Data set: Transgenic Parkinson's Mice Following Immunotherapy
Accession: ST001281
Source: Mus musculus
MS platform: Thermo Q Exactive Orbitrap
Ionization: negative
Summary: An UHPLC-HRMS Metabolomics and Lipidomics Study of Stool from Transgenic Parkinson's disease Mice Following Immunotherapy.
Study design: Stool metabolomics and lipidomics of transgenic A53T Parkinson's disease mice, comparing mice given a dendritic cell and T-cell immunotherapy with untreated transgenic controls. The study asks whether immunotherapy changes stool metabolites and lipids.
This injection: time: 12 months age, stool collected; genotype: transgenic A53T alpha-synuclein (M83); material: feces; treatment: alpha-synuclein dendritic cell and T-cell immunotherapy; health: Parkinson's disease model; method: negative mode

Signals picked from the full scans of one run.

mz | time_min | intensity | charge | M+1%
653.515 | 7.32 | 1.4e5 | 1 | 47
690.472 | 7.34 | 2.6e5 | 1 | 39
325.896 | 7.35 | 2.2e5 | - | -
213.911 | 7.35 | 1.6e5 | 1 | 13
449.364 | 7.41 | 1.3e5 | 1 | 34
441.358 | 7.42 | 1.3e5 | 1 | 30
403.358 | 7.42 | 1.3e5 | 1 | 31
778.569 | 7.44 | 3.1e5 | 1 | 45
846.556 | 7.44 | 8.1e4 | 1 | 46
581.515 | 7.45 | 1.2e5 | 1 | 44
677.524 | 7.45 | 8.2e4 | 1 | 38
720.483 | 7.46 | 7.9e5 | 1 | 42
602.483 | 7.52 | 3.7e5 | 1 | 39
760.558 | 7.52 | 9.0e4 | 1 | 49
747.566 | 7.67 | 3.3e5 | 1 | 42
691.540 | 7.70 | 7.5e4 | 1 | 40
685.172 | 7.71 | 8.5e4 | 1 | 36
248.974 | 7.72 | 7.1e4 | - | -
760.558 | 7.73 | 1.2e5 | 1 | 45
1336.759 | 7.81 | 1.4e5 | 1 | 25
553.495 | 7.84 | 1.3e5 | 1 | 32
741.863 | 7.84 | 7.1e4 | - | -
621.483 | 7.84 | 3.1e5 | 1 | 40
928.835 | 7.85 | 1.1e6 | 1 | 16
662.477 | 7.85 | 1.0e6 | 1 | 42
248.974 | 7.85 | 7.5e4 | - | -
655.531 | 7.86 | 1.2e5 | 1 | 47
944.809 | 7.86 | 7.3e4 | 1 | 18
1064.810 | 7.86 | 5.5e5 | 1 | 18
1200.785 | 7.86 | 3.1e5 | 1 | 21
666.493 | 7.89 | 9.7e4 | 1 | 46
749.582 | 7.93 | 8.3e4 | 1 | 48
600.521 | 7.95 | 1.3e5 | 1 | 37
668.509 | 7.97 | 2.7e5 | 1 | 41
762.574 | 7.99 | 7.0e4 | 1 | 49
248.974 | 8.12 | 7.5e4 | - | -
682.524 | 8.17 | 9.8e4 | 1 | 46
668.841 | 8.30 | 2.1e5 | 1 | 17
596.819 | 8.30 | 7.3e4 | 1 | 16
673.835 | 8.30 | 3.2e5 | 1 | 28
801.819 | 8.30 | 9.9e4 | - | -
582.511 | 8.34 | 2.4e5 | 1 | 40
650.498 | 8.36 | 4.5e5 | 1 | 41
521.494 | 8.46 | 1.8e5 | 1 | 39
762.529 | 8.50 | 4.3e5 | 1 | 46
566.900 | 8.51 | 9.8e4 | - | -
1064.810 | 8.52 | 7.2e5 | 1 | 18
561.489 | 8.52 | 1.6e5 | - | -
657.889 | 8.53 | 8.5e5 | 1 | 25
793.863 | 8.53 | 5.9e5 | - | -
929.838 | 8.53 | 2.3e5 | 1 | 28
571.498 | 8.53 | 7.1e4 | 1 | 47
581.526 | 8.53 | 6.6e6 | 1 | 40
536.884 | 8.53 | 3.1e5 | - | -
672.859 | 8.53 | 2.0e5 | 1 | 13
695.504 | 8.53 | 1.0e5 | 1 | 46
944.809 | 8.53 | 8.7e4 | - | -
649.514 | 8.54 | 1.9e7 | 1 | 40
808.834 | 8.54 | 1.5e5 | - | -
504.936 | 8.54 | 8.3e4 | - | -
562.492 | 8.54 | 8.3e4 | 1 | 26
520.910 | 8.54 | 1.6e7 | 1 | 9
656.885 | 8.54 | 7.5e6 | - | -
792.860 | 8.54 | 4.3e6 | - | -
928.835 | 8.54 | 1.5e6 | - | -
1200.785 | 8.54 | 3.3e5 | - | -
749.534 | 8.55 | 1.5e6 | 1 | 45
794.865 | 8.55 | 1.4e5 | - | -
885.509 | 8.56 | 7.3e4 | 1 | 41
248.974 | 8.56 | 8.9e4 | - | -
469.913 | 8.58 | 1.5e5 | - | -
584.525 | 8.59 | 1.2e5 | 1 | 47
652.518 | 8.59 | 2.8e5 | 1 | 41
1194.768 | 8.68 | 1.6e5 | - | -
674.835 | 8.68 | 8.0e4 | - | -
650.869 | 8.69 | 3.1e6 | 1 | 11
922.818 | 8.69 | 5.7e5 | 1 | 17
1058.793 | 8.69 | 3.2e5 | 1 | 20
787.846 | 8.69 | 2.0e5 | 1 | 30
675.833 | 8.69 | 1.3e5 | - | -
582.881 | 8.69 | 1.3e5 | 1 | 11
664.513 | 8.69 | 8.1e6 | 1 | 41
596.526 | 8.69 | 5.6e6 | 1 | 40
668.841 | 8.69 | 3.3e5 | 1 | 13
550.519 | 8.69 | 1.4e5 | 1 | 40
396.890 | 8.69 | 1.1e5 | - | -
586.498 | 8.69 | 9.3e4 | 1 | 49
673.835 | 8.70 | 2.5e5 | - | -
665.843 | 8.70 | 1.7e5 | - | -
634.891 | 8.71 | 1.5e5 | - | -
362.941 | 8.71 | 1.1e5 | - | -
393.893 | 8.71 | 1.0e5 | - | -
801.818 | 8.72 | 1.1e5 | - | -
770.866 | 8.72 | 1.0e5 | - | -
248.974 | 8.72 | 8.0e4 | - | -
844.608 | 8.86 | 8.1e4 | - | -
663.530 | 8.91 | 1.3e5 | 1 | 32
806.592 | 9.06 | 8.9e5 | 1 | 49
874.579 | 9.06 | 9.0e4 | 1 | 51
563.505 | 9.22 | 1.2e5 | 1 | 43
718.539 | 9.23 | 8.6e5 | 1 | 46
1336.759 | 9.25 | 1.5e5 | 1 | 25
1201.788 | 9.26 | 7.0e4 | 1 | 33
723.533 | 9.28 | 9.5e4 | 1 | 60
677.545 | 9.28 | 2.1e7 | 1 | 43
609.558 | 9.28 | 6.7e6 | 1 | 42
1330.743 | 9.28 | 7.3e4 | - | -
599.529 | 9.29 | 8.4e4 | 1 | 44
248.974 | 9.30 | 8.1e4 | - | -
722.555 | 9.34 | 9.4e4 | 1 | 35
888.679 | 9.50 | 1.2e5 | 1 | 55
862.663 | 9.55 | 1.6e5 | 1 | 53
766.582 | 9.56 | 1.9e5 | 1 | 47
698.594 | 9.56 | 8.6e4 | 1 | 47
691.561 | 9.70 | 8.9e4 | 1 | 43
794.613 | 9.93 | 7.1e4 | 1 | 47
768.598 | 10.00 | 1.0e5 | - | -
639.596 | 10.12 | 1.6e5 | 1 | 17
248.974 | 10.12 | 7.2e4 | - | -
705.577 | 10.14 | 5.5e6 | 1 | 46
637.589 | 10.14 | 1.5e6 | 1 | 46
752.602 | 10.26 | 9.0e4 | 1 | 50
794.613 | 10.40 | 2.3e5 | - | -
890.694 | 10.40 | 1.1e5 | 1 | 56
726.626 | 10.41 | 9.3e4 | 1 | 53
795.617 | 10.42 | 1.2e5 | 1 | 29
862.655 | 10.72 | 2.7e5 | 1 | 53
797.632 | 10.93 | 9.9e4 | - | -
796.629 | 10.97 | 1.9e5 | - | -
728.642 | 10.98 | 8.0e4 | 1 | 44
1020.749 | 11.08 | 1.2e5 | 1 | 62
780.634 | 11.34 | 1.6e5 | 1 | 52
824.661 | 12.20 | 7.7e4 | 1 | 54
764.639 | 12.42 | 9.4e4 | - | -
808.666 | 12.54 | 1.2e5 | 1 | 56
677.546 | 13.31 | 1.1e5 | - | -
792.671 | 13.34 | 1.2e5 | - | -
705.577 | 13.44 | 8.8e4 | - | -
310.931 | 14.04 | 8.2e4 | - | -
242.944 | 14.11 | 1.2e5 | - | -
1270.990 | 14.38 | 8.1e4 | - | -
